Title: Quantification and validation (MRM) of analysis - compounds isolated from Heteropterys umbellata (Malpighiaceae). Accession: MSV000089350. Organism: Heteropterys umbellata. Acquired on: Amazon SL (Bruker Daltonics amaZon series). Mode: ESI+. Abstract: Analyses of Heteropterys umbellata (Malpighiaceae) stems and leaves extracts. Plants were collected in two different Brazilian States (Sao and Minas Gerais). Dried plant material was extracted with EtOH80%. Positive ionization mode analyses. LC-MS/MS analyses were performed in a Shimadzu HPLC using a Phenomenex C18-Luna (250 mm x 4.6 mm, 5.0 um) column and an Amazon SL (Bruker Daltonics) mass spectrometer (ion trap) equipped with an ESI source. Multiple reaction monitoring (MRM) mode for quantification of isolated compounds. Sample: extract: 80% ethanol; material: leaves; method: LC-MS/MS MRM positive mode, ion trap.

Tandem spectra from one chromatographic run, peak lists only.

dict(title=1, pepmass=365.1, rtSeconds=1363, productMz=np.array([363.2,365.1]), height=np.array([5,100]))

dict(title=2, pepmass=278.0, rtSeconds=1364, productMz=np.array([276.0,276.2,277.9,278.1]), height=np.array([74,6,52,100]))

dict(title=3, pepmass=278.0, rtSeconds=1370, productMz=np.array([275.9,276.2,277.8,278.1]), height=np.array([24,20,49,100]))

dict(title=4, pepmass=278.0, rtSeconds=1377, productMz=np.array([275.9,276.3,277.8,278.0,278.3]), height=np.array([14,30,41,100,5]))

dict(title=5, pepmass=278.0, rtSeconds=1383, productMz=np.array([275.1,276.1,276.3,278.0,278.2]), height=np.array([14,25,31,100,58]))

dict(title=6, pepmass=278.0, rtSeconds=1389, productMz=np.array([275.1,276.0,277.9,278.2]), height=np.array([12,100,79,52]))

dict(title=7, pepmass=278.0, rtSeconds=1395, productMz=np.array([276.1,277.9,278.2]), height=np.array([100,41,40]))

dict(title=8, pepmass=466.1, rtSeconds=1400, productMz=np.array([464.2,465.8,466.3]), height=np.array([100,11,78]))

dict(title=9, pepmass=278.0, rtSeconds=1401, productMz=np.array([276.2,278.2]), height=np.array([100,48]))

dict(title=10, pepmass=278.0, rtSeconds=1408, productMz=np.array([276.2,278.1]), height=np.array([100,95]))

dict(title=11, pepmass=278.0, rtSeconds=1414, productMz=np.array([276.1,278.1]), height=np.array([38,100]))

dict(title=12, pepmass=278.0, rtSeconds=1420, productMz=np.array([276.2,278.1]), height=np.array([25,100]))
